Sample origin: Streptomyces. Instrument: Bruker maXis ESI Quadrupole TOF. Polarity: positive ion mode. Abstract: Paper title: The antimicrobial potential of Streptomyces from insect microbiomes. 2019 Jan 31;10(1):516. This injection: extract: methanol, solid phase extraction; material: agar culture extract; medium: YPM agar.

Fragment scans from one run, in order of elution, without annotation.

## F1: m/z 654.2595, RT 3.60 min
<pre>
272.046 , 58
338.083 , 65
437.143 , 83
537.222 , 88
554.162 , 82
591.229 , 60
606.256 , 68
636.255 , 136
637.243 , 85
654.265 , 1000
</pre>

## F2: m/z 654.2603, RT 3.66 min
<pre>
239.046 , 49
295.072 , 69
339.063 , 61
520.196 , 48
537.223 , 78
591.226 , 63
619.242 , 54
636.251 , 130
637.247 , 69
654.264 , 1000
</pre>

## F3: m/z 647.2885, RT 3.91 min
<pre>
645.279 , 28
647.292 , 1000
</pre>

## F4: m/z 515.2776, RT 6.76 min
<pre>
287.146 , 194
288.148 , 47
401.212 , 436
402.220 , 110
403.219 , 48
515.281 , 1000
</pre>

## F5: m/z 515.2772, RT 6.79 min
<pre>
287.146 , 185
288.151 , 51
401.214 , 417
402.216 , 92
515.281 , 1000
</pre>

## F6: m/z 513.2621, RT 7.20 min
<pre>
285.130 , 163
286.133 , 28
399.198 , 320
400.202 , 74
401.206 , 14
513.265 , 1000
</pre>

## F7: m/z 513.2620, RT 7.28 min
<pre>
285.132 , 146
399.198 , 387
400.200 , 106
513.265 , 1000
</pre>

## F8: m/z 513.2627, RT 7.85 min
<pre>
285.128 , 76
286.135 , 44
399.200 , 52
513.265 , 1000
</pre>

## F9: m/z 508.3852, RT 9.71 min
<pre>
473.352 , 27
490.377 , 128
491.382 , 49
508.388 , 1000
</pre>

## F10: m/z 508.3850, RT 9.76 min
<pre>
473.350 , 24
490.378 , 126
491.382 , 45
492.381 , 21
508.388 , 1000
</pre>

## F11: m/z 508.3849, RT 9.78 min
<pre>
473.356 , 33
490.377 , 169
491.379 , 67
508.388 , 1000
</pre>

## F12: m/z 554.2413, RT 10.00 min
<pre>
253.202 , 49
395.256 , 32
484.249 , 62
536.234 , 162
554.243 , 1000
</pre>

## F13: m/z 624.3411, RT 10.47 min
<pre>
312.140 , 80
363.189 , 76
411.209 , 166
412.212 , 34
524.299 , 21
540.004 , 15
622.026 , 105
624.346 , 1000
</pre>

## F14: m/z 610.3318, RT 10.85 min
<pre>
301.141 , 54
331.189 , 56
335.126 , 77
488.348 , 396
489.351 , 158
508.387 , 221
509.393 , 125
515.387 , 48
610.336 , 1000
</pre>

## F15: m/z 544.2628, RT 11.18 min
<pre>
269.206 , 10
544.267 , 1000
</pre>

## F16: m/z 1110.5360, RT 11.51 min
<pre>
217.119 , 111
226.951 , 71
991.488 , 103
1002.486 , 136
1052.512 , 211
1053.014 , 163
1053.510 , 130
1054.010 , 88
1096.546 , 107
1110.544 , 1000
</pre>

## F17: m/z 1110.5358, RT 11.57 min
<pre>
217.119 , 88
226.952 , 97
1001.987 , 83
1002.489 , 63
1052.511 , 124
1053.012 , 138
1053.506 , 102
1054.010 , 57
1102.041 , 62
1110.545 , 1000
</pre>

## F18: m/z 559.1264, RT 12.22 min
<pre>
207.033 , 65
223.065 , 56
224.064 , 51
266.999 , 91
267.999 , 46
281.051 , 46
355.069 , 69
356.069 , 74
357.069 , 68
559.129 , 1000
</pre>

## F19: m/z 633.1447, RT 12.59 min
<pre>
223.064 , 84
266.999 , 100
268.000 , 47
268.997 , 43
281.051 , 74
282.051 , 38
355.069 , 116
356.069 , 95
357.068 , 99
633.149 , 1000
</pre>

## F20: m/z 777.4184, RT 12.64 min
<pre>
200.951 , 27
226.949 , 18
534.270 , 18
705.367 , 37
706.363 , 18
733.397 , 19
777.424 , 1000
</pre>

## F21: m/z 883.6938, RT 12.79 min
<pre>
200.952 , 78
226.951 , 77
336.927 , 43
881.705 , 177
883.699 , 1000
</pre>

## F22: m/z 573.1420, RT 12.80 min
<pre>
237.080 , 271
238.081 , 107
239.078 , 110
266.999 , 150
268.999 , 108
281.051 , 176
282.050 , 126
355.069 , 106
356.070 , 121
573.145 , 1000
</pre>

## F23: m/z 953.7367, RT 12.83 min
<pre>
179.003 , 44
226.953 , 52
297.296 , 57
311.314 , 39
530.427 , 42
953.742 , 1000
</pre>

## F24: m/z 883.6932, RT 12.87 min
<pre>
200.955 , 44
226.952 , 29
301.208 , 57
411.184 , 44
881.702 , 298
883.700 , 1000
</pre>

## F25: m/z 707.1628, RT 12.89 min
<pre>
223.064 , 85
267.000 , 94
281.051 , 107
341.017 , 108
342.018 , 67
343.014 , 60
355.069 , 149
356.070 , 100
357.067 , 88
707.167 , 1000
</pre>

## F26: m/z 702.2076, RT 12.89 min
<pre>
207.033 , 192
223.064 , 315
266.999 , 436
281.051 , 467
341.017 , 573
342.018 , 161
343.015 , 125
355.069 , 1000
356.070 , 252
357.067 , 167
</pre>

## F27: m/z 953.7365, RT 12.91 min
<pre>
158.966 , 25
200.953 , 39
226.952 , 29
277.144 , 25
297.294 , 22
697.621 , 26
953.743 , 1000
</pre>

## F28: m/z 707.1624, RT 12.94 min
<pre>
223.064 , 67
266.999 , 90
281.051 , 117
341.016 , 144
342.018 , 102
343.013 , 66
355.069 , 210
356.069 , 140
357.066 , 110
707.167 , 1000
</pre>

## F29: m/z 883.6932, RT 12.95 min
<pre>
226.953 , 38
649.214 , 37
689.243 , 40
754.125 , 46
767.285 , 38
768.290 , 25
807.318 , 33
808.322 , 44
881.705 , 213
883.699 , 1000
</pre>

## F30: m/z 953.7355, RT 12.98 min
<pre>
200.952 , 21
226.953 , 49
297.298 , 35
312.317 , 22
445.328 , 22
529.430 , 21
953.743 , 1000
</pre>

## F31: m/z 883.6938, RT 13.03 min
<pre>
158.965 , 31
200.952 , 31
226.951 , 40
771.672 , 19
881.620 , 31
881.703 , 303
883.700 , 1000
</pre>

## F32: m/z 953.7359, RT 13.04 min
<pre>
179.000 , 20
200.953 , 24
226.953 , 48
297.295 , 35
311.315 , 38
431.282 , 21
445.332 , 27
529.429 , 23
531.434 , 28
953.743 , 1000
</pre>

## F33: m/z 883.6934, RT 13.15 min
<pre>
226.951 , 38
783.690 , 25
881.704 , 338
883.700 , 1000
</pre>

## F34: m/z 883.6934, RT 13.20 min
<pre>
200.953 , 23
226.951 , 35
881.704 , 300
883.700 , 1000
</pre>

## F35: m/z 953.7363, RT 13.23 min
<pre>
193.055 , 19
200.954 , 30
226.951 , 24
277.147 , 13
297.298 , 25
311.315 , 19
315.305 , 14
530.432 , 24
697.621 , 18
953.743 , 1000
</pre>

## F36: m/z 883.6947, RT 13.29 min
<pre>
158.966 , 22
174.956 , 27
226.951 , 52
310.928 , 23
329.243 , 64
439.214 , 39
677.482 , 25
783.682 , 43
881.704 , 359
883.700 , 1000
</pre>

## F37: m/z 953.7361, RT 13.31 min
<pre>
200.955 , 21
310.926 , 24
311.315 , 23
315.306 , 24
329.241 , 39
439.217 , 31
440.221 , 20
549.192 , 26
951.875 , 21
953.743 , 1000
</pre>

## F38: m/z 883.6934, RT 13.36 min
<pre>
200.955 , 33
226.953 , 30
329.243 , 17
546.865 , 18
783.693 , 24
881.704 , 334
883.700 , 1000
</pre>

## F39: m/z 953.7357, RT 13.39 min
<pre>
179.004 , 15
200.954 , 21
226.950 , 25
277.147 , 15
297.297 , 25
311.312 , 16
381.389 , 16
382.395 , 16
949.820 , 17
953.743 , 1000
</pre>

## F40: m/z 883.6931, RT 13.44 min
<pre>
193.055 , 16
200.953 , 19
226.952 , 38
771.671 , 21
772.675 , 16
783.690 , 19
881.703 , 354
881.811 , 18
883.700 , 1000
</pre>

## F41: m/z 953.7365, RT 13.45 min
<pre>
179.002 , 16
200.951 , 15
226.952 , 23
277.145 , 20
297.296 , 28
381.389 , 15
445.334 , 19
529.427 , 22
950.829 , 15
953.743 , 1000
</pre>

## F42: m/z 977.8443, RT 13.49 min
<pre>
158.965 , 25
200.955 , 19
226.951 , 46
937.857 , 35
938.860 , 68
939.862 , 27
977.852 , 1000
</pre>

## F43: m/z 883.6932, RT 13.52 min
<pre>
200.954 , 23
226.951 , 32
478.877 , 15
519.387 , 15
772.669 , 23
783.686 , 35
881.703 , 286
881.978 , 14
883.701 , 1000
</pre>

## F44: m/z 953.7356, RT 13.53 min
<pre>
158.965 , 18
179.002 , 13
226.953 , 31
297.297 , 46
298.299 , 14
311.312 , 15
431.280 , 13
529.427 , 15
949.821 , 14
953.743 , 1000
</pre>

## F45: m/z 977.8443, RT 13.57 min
<pre>
158.967 , 16
226.953 , 28
937.854 , 40
938.861 , 26
939.863 , 17
940.862 , 21
977.851 , 1000
</pre>

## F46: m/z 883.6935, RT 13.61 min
<pre>
200.953 , 24
226.953 , 22
410.893 , 13
772.677 , 13
783.689 , 19
881.704 , 268
882.080 , 16
883.700 , 1000
</pre>

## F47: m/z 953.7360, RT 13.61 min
<pre>
158.964 , 12
200.952 , 15
226.953 , 25
253.023 , 11
297.297 , 31
298.300 , 14
311.311 , 27
529.427 , 15
603.487 , 14
953.743 , 1000
</pre>

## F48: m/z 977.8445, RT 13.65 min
<pre>
179.003 , 14
200.953 , 56
226.950 , 24
937.860 , 21
938.863 , 40
939.862 , 23
940.870 , 24
977.852 , 1000
</pre>

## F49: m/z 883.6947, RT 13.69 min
<pre>
200.952 , 31
216.943 , 13
226.952 , 24
520.388 , 16
772.668 , 15
783.690 , 16
881.704 , 322
883.699 , 1000
</pre>

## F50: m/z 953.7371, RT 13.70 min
<pre>
179.002 , 25
200.953 , 14
226.952 , 25
297.297 , 48
298.302 , 23
311.313 , 28
381.389 , 16
529.427 , 21
950.819 , 17
953.743 , 1000
</pre>

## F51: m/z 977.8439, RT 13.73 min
<pre>
179.002 , 20
200.953 , 21
226.952 , 15
937.868 , 50
938.863 , 28
939.859 , 25
973.234 , 24
975.230 , 36
977.852 , 1000
</pre>

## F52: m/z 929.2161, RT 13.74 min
<pre>
266.999 , 128
281.050 , 182
341.018 , 277
342.016 , 106
343.014 , 119
355.069 , 561
356.069 , 241
357.068 , 197
429.088 , 110
929.223 , 1000
</pre>

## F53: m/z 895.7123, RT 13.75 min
<pre>
200.952 , 47
226.951 , 92
352.913 , 88
420.904 , 65
488.884 , 66
783.689 , 111
784.688 , 197
785.691 , 57
895.719 , 1000
</pre>

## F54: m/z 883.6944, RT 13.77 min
<pre>
158.965 , 17
200.954 , 32
226.955 , 14
546.868 , 14
771.678 , 15
783.684 , 17
881.704 , 278
881.852 , 12
883.700 , 1000
</pre>

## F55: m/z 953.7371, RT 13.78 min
<pre>
200.953 , 17
226.952 , 13
277.147 , 13
297.296 , 38
298.300 , 12
311.315 , 16
445.340 , 13
530.426 , 30
531.426 , 11
953.743 , 1000
</pre>

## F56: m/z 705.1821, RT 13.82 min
<pre>
266.999 , 277
281.051 , 197
282.052 , 146
341.017 , 120
342.018 , 144
343.015 , 103
355.069 , 315
356.069 , 226
357.067 , 182
705.187 , 1000
</pre>

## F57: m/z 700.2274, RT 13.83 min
<pre>
223.064 , 266
266.999 , 535
281.051 , 568
282.051 , 185
341.017 , 514
342.018 , 150
355.069 , 1000
356.069 , 282
357.068 , 185
371.099 , 128
</pre>

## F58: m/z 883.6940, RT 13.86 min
<pre>
200.953 , 27
226.949 , 13
267.108 , 17
435.294 , 14
520.386 , 12
614.859 , 11
771.673 , 12
772.674 , 14
881.704 , 263
883.700 , 1000
</pre>

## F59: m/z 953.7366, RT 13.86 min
<pre>
193.017 , 14
193.055 , 12
263.100 , 13
297.297 , 27
298.300 , 15
311.312 , 15
315.306 , 15
445.333 , 16
447.336 , 14
953.743 , 1000
</pre>

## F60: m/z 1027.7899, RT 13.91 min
<pre>
200.954 , 53
226.952 , 66
783.685 , 43
1025.800 , 468
1027.798 , 1000
</pre>

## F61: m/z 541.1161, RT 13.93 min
<pre>
147.069 , 62
200.953 , 54
281.051 , 199
282.051 , 133
283.049 , 117
299.060 , 32
326.966 , 46
327.965 , 44
328.963 , 39
541.119 , 1000
</pre>

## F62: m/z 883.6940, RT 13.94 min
<pre>
200.952 , 26
216.942 , 15
226.952 , 29
783.686 , 14
881.703 , 327
883.700 , 1000
</pre>

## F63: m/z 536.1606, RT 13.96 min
<pre>
147.068 , 252
207.033 , 91
221.085 , 116
281.051 , 1000
282.051 , 291
283.048 , 160
299.061 , 143
326.965 , 222
341.017 , 113
415.035 , 145
</pre>

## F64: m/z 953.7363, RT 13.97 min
<pre>
158.965 , 13
200.953 , 25
226.952 , 20
297.298 , 35
311.313 , 16
312.317 , 13
445.336 , 15
530.430 , 21
949.821 , 18
953.744 , 1000
</pre>

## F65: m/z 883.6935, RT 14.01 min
<pre>
200.953 , 13
226.952 , 36
395.234 , 15
673.254 , 12
772.676 , 12
881.704 , 248
883.701 , 1000
</pre>

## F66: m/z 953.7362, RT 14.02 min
<pre>
179.003 , 20
226.953 , 27
297.296 , 35
311.310 , 17
315.307 , 15
381.391 , 15
445.333 , 25
529.429 , 22
698.614 , 18
953.743 , 1000
</pre>

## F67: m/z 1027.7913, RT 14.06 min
<pre>
158.967 , 71
200.953 , 54
226.952 , 99
297.296 , 63
601.483 , 41
615.498 , 45
1023.854 , 57
1025.801 , 590
1027.798 , 1000
</pre>

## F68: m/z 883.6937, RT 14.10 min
<pre>
200.953 , 20
226.950 , 25
478.880 , 16
529.428 , 14
771.666 , 15
772.669 , 20
773.674 , 20
881.705 , 298
883.700 , 1000
</pre>

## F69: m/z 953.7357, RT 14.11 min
<pre>
158.967 , 24
193.054 , 14
200.953 , 24
226.951 , 18
297.297 , 43
311.313 , 18
315.308 , 15
529.425 , 24
530.432 , 20
953.744 , 1000
</pre>

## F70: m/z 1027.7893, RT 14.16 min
<pre>
158.966 , 38
200.953 , 105
226.951 , 51
297.299 , 58
1025.800 , 606
1027.799 , 1000
</pre>

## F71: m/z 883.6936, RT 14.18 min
<pre>
158.967 , 20
200.952 , 21
226.951 , 23
267.104 , 14
519.386 , 14
771.685 , 14
783.683 , 20
881.705 , 347
881.864 , 16
883.701 , 1000
</pre>

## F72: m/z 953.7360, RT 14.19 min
<pre>
179.003 , 16
193.053 , 18
226.953 , 17
241.238 , 13
297.298 , 30
311.314 , 25
529.427 , 22
530.430 , 20
531.435 , 14
953.743 , 1000
</pre>

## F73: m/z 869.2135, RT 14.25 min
<pre>
221.085 , 90
237.079 , 220
238.080 , 98
266.998 , 135
281.052 , 284
341.017 , 270
355.069 , 427
356.071 , 172
357.069 , 161
869.220 , 1000
</pre>

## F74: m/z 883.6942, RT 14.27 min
<pre>
226.952 , 24
445.340 , 11
478.882 , 16
519.384 , 13
783.690 , 22
881.704 , 289
883.700 , 1000
</pre>

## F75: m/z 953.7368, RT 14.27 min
<pre>
179.003 , 16
203.129 , 13
226.952 , 13
297.296 , 29
311.311 , 18
445.332 , 12
446.336 , 11
529.429 , 22
949.819 , 15
953.743 , 1000
</pre>

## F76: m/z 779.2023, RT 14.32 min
<pre>
207.033 , 150
267.000 , 205
281.052 , 267
341.017 , 287
342.018 , 140
355.069 , 519
356.070 , 290
357.066 , 271
777.223 , 224
779.207 , 1000
</pre>

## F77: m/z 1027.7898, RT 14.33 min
<pre>
226.953 , 80
603.477 , 36
1025.800 , 614
1027.797 , 1000
</pre>

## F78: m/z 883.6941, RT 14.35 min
<pre>
158.966 , 14
183.011 , 12
200.952 , 41
478.877 , 11
519.386 , 16
773.669 , 25
783.688 , 17
881.703 , 358
883.699 , 1000
</pre>

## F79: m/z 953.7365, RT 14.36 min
<pre>
193.053 , 23
200.953 , 20
226.952 , 20
297.298 , 25
298.297 , 18
311.312 , 15
312.316 , 15
445.334 , 14
531.429 , 14
953.742 , 1000
</pre>

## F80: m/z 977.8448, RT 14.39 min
<pre>
179.001 , 18
200.954 , 14
226.952 , 25
937.859 , 30
938.863 , 36
939.868 , 26
940.857 , 21
973.809 , 14
977.851 , 1000
</pre>

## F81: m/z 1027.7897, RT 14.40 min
<pre>
200.953 , 62
226.953 , 66
297.294 , 48
311.312 , 49
381.388 , 40
771.676 , 49
1021.857 , 43
1022.862 , 55
1025.800 , 672
1027.798 , 1000
</pre>

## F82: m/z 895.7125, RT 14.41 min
<pre>
200.953 , 68
226.953 , 43
783.686 , 114
784.693 , 178
785.691 , 82
895.720 , 1000
</pre>

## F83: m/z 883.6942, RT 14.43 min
<pre>
183.014 , 14
200.953 , 12
226.952 , 25
478.880 , 15
519.385 , 14
546.867 , 16
772.669 , 14
783.686 , 19
881.703 , 352
883.701 , 1000
</pre>

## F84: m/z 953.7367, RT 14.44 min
<pre>
226.952 , 13
267.036 , 19
297.296 , 31
298.301 , 19
311.312 , 21
315.307 , 15
431.280 , 20
529.429 , 22
951.725 , 14
953.743 , 1000
</pre>

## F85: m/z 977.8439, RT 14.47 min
<pre>
200.953 , 41
226.951 , 44
937.863 , 37
938.866 , 38
939.867 , 29
977.851 , 1000
</pre>

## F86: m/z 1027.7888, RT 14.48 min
<pre>
158.966 , 47
200.954 , 52
593.341 , 67
783.682 , 41
1021.851 , 55
1022.858 , 55
1023.867 , 67
1025.799 , 727
1027.799 , 1000
</pre>

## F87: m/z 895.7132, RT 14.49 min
<pre>
200.952 , 104
226.952 , 95
488.889 , 50
783.690 , 90
784.689 , 205
785.688 , 127
786.692 , 79
787.694 , 57
895.720 , 1000
</pre>

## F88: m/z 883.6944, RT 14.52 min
<pre>
179.004 , 14
200.953 , 22
226.955 , 13
519.386 , 15
772.669 , 14
783.688 , 15
881.703 , 319
883.699 , 1000
</pre>

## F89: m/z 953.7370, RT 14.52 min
<pre>
179.003 , 19
193.054 , 20
200.953 , 25
297.296 , 34
298.300 , 21
311.313 , 20
381.391 , 16
529.426 , 22
531.430 , 18
953.743 , 1000
</pre>

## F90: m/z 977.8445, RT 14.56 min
<pre>
158.966 , 35
200.954 , 26
226.951 , 52
937.858 , 22
938.860 , 44
939.860 , 29
940.877 , 18
975.826 , 17
977.852 , 1000
</pre>

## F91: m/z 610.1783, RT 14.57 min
<pre>
147.068 , 219
200.954 , 226
221.085 , 538
266.999 , 679
267.998 , 159
281.051 , 467
355.070 , 1000
356.069 , 364
357.066 , 184
400.983 , 241
</pre>

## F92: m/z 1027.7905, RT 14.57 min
<pre>
200.953 , 57
226.952 , 41
601.482 , 44
1025.801 , 444
1027.799 , 1000
</pre>

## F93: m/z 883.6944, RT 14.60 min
<pre>
158.967 , 13
200.953 , 29
226.953 , 23
478.875 , 15
773.676 , 14
783.686 , 30
881.704 , 359
883.700 , 1000
</pre>

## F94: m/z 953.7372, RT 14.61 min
<pre>
193.017 , 16
226.952 , 14
277.146 , 14
297.298 , 36
311.314 , 19
445.336 , 17
530.433 , 20
698.619 , 14
951.825 , 16
953.743 , 1000
</pre>

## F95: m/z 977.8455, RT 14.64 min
<pre>
158.966 , 13
179.003 , 17
226.951 , 18
504.882 , 13
937.858 , 20
938.862 , 38
939.864 , 40
977.852 , 1000
</pre>

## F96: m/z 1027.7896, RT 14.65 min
<pre>
158.966 , 36
200.951 , 34
226.950 , 63
501.360 , 40
1021.860 , 34
1022.859 , 42
1025.801 , 584
1027.797 , 1000
</pre>

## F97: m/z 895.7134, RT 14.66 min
<pre>
158.966 , 55
200.952 , 61
226.952 , 67
352.917 , 60
783.687 , 177
784.690 , 214
785.690 , 204
786.696 , 47
895.720 , 1000
</pre>

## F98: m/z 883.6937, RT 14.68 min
<pre>
200.951 , 16
226.953 , 16
529.426 , 10
546.869 , 11
772.672 , 15
783.688 , 23
881.704 , 288
883.701 , 1000
</pre>

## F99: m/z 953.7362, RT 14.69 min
<pre>
297.296 , 33
298.298 , 15
311.313 , 21
381.390 , 14
445.335 , 15
446.338 , 15
461.328 , 14
529.428 , 18
530.428 , 19
953.743 , 1000
</pre>

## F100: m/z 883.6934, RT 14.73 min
<pre>
158.966 , 12
226.952 , 16
478.879 , 20
519.385 , 13
772.669 , 17
881.702 , 313
883.700 , 1000
</pre>
